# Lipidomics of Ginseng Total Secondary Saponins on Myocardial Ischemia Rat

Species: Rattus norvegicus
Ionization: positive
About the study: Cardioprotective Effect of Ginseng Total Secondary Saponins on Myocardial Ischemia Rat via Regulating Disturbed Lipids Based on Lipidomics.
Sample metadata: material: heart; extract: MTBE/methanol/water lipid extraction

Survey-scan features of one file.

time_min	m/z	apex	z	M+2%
15.46	906.259	2.0e4	-	-
15.47	950.816	8.1e4	1	25
15.50	809.742	1.8e4	-	-
15.52	809.622	2.6e4	-	-
15.53	860.770	1.2e5	1	18
15.53	834.754	5.9e4	1	13
15.53	887.788	5.5e4	-	-
15.56	977.835	1.8e4	-	-
15.58	886.785	1.1e5	-	-
15.58	945.730	2.3e4	1	-
15.59	924.801	2.3e5	1	19
15.59	929.756	2.7e4	1	-
15.59	808.738	2.5e4	-	-
15.59	701.493	1.8e4	-	-
15.61	935.820	4.4e4	1	-
15.64	976.832	3.0e4	-	-
15.70	869.699	5.0e4	-	-
15.76	853.724	8.9e4	-	-
15.76	896.717	3.9e4	-	-
15.78	850.776	4.1e5	1	-
15.78	424.385	3.6e4	-	-
15.81	875.726	4.8e4	-	-
15.82	848.769	2.1e6	1	-
15.82	822.754	4.6e5	1	13
15.82	895.715	7.1e4	-	-
15.84	874.785	3.2e6	1	18
15.84	900.800	2.1e6	1	18
15.84	437.392	9.1e4	-	-
15.84	796.738	6.7e4	-	-
15.85	879.741	1.1e5	1	-
15.87	905.757	7.0e4	-	-
15.88	792.595	9.8e4	-	-
15.88	450.401	4.2e4	-	-
15.90	901.766	4.1e4	-	-
15.94	921.730	3.8e4	1	-
15.99	927.820	7.2e4	-	-
15.99	952.832	5.4e4	1	-
16.02	905.679	1.8e4	-	-
16.06	867.741	1.7e4	-	-
16.09	914.816	2.6e4	-	-
16.09	898.786	1.4e4	-	-
16.11	862.785	1.3e5	1	17
16.11	926.816	1.2e5	-	-
16.11	888.801	1.0e5	1	20
16.11	836.770	5.1e4	1	-
16.11	810.754	1.8e4	1	-
16.14	931.772	1.5e4	-	-
16.16	947.745	1.2e4	-	-
16.17	910.821	2.1e4	1	-
16.20	814.577	4.7e4	-	-
16.20	403.233	2.0e4	-	-
16.20	702.496	1.7e4	-	-
16.29	856.743	4.3e4	-	-
16.33	897.730	6.8e4	-	-
16.33	981.281	3.6e4	-	-
16.33	980.277	3.0e4	-	-
16.34	825.773	1.5e5	-	-
16.34	928.832	8.3e4	-	-
16.34	923.746	4.2e4	-	-
16.34	871.714	4.1e4	-	-
16.36	876.740	3.9e4	-	-
16.36	815.580	2.2e4	-	-
16.37	850.785	1.6e6	1	17
16.37	902.777	4.9e4	-	-
16.39	876.800	2.2e6	1	18
16.39	824.770	3.1e5	-	-
16.39	881.756	1.2e5	-	-
16.39	855.740	8.3e4	-	-
16.39	438.400	6.8e4	2	-
16.39	929.835	5.7e4	-	-
16.39	898.733	4.3e4	-	-
16.39	851.755	2.8e4	-	-
16.40	826.776	5.4e4	-	-
16.40	425.393	4.5e4	-	-
16.40	577.519	4.2e4	-	-
16.41	902.816	1.3e6	1	19
16.43	451.408	3.3e4	-	-
16.46	850.751	5.3e4	-	-
16.47	882.760	6.2e4	-	-
16.49	679.511	1.4e5	-	-
16.49	792.595	1.2e5	1	-
16.49	907.773	6.1e4	1	-
16.49	903.781	4.2e4	-	-
16.49	809.622	3.8e4	-	-
16.50	923.745	4.5e4	-	-
16.58	954.848	2.4e4	1	-
16.63	860.806	2.8e4	-	-
16.70	890.816	7.0e4	1	-
16.70	864.801	6.0e4	1	-
16.70	916.832	2.3e4	1	-
16.72	886.821	1.2e4	-	-
16.75	838.785	2.0e4	-	-
16.75	895.772	1.7e4	-	-
16.75	900.801	1.5e4	1	-
16.75	875.788	1.5e4	-	-
16.75	866.809	1.4e4	-	-
16.81	848.769	1.7e4	-	-
16.81	912.838	1.7e4	-	-
16.86	425.215	1.4e4	-	-
16.86	913.841	1.4e4	-	-
16.86	702.496	1.3e4	-	-
17.00	910.791	3.5e4	-	-
17.00	932.851	1.8e4	-	-
17.06	878.816	8.4e5	1	18
17.06	904.832	6.2e5	1	21
17.06	852.801	3.1e5	1	15
17.06	930.848	8.8e4	1	-
17.06	883.772	7.2e4	1	-
17.06	909.787	5.1e4	-	-
17.06	858.835	3.0e4	-	-
17.06	439.408	1.9e4	-	-
17.06	696.537	1.8e4	-	-
17.07	899.746	6.0e4	1	-
17.07	680.514	3.4e4	-	-
17.09	925.761	4.6e4	1	-
17.09	857.832	3.4e4	-	-
17.09	878.780	2.2e4	1	-
17.09	857.757	2.2e4	-	-
17.11	814.577	6.5e4	-	-
17.12	927.660	1.4e4	-	-
17.12	452.416	1.2e4	-	-
17.15	956.864	1.5e4	-	-
17.32	836.805	1.9e4	-	-
17.34	862.822	2.9e4	1	-
17.37	866.816	1.2e4	-	-
17.38	918.847	1.6e4	-	-
17.40	892.832	2.5e4	1	-
17.64	701.493	4.1e4	1	-
17.64	815.580	2.8e4	-	-
17.64	425.215	1.8e4	-	-
17.68	958.879	1.9e4	-	-
17.73	959.883	1.6e4	-	-
17.73	984.894	1.3e4	1	-
17.76	906.848	1.1e5	1	22
17.78	881.835	5.4e4	-	-
17.78	932.863	4.1e4	1	-
17.79	911.804	1.7e4	-	-
17.81	885.788	1.5e4	-	-
17.82	880.832	7.9e4	-	-
17.82	927.777	1.6e4	1	-
17.84	882.838	1.8e4	-	-
18.20	425.214	2.0e4	-	-
18.27	413.266	1.2e4	-	-
18.28	403.232	1.8e4	-	-
18.51	1061.960	1.3e4	-	-
18.52	908.864	1.4e4	-	-
18.52	934.879	1.2e4	1	-
18.54	960.895	1.3e4	1	-
19.76	425.214	2.1e4	-	-
20.20	702.496	1.5e4	-	-
20.86	425.214	2.0e4	-	-
20.87	413.266	1.2e4	-	-
21.18	425.214	2.2e4	-	-
21.55	441.188	1.6e4	-	-
21.94	413.266	1.3e4	-	-
22.15	403.233	1.2e4	-	-
22.78	403.233	1.3e4	-	-
23.54	413.266	1.3e4	-	-
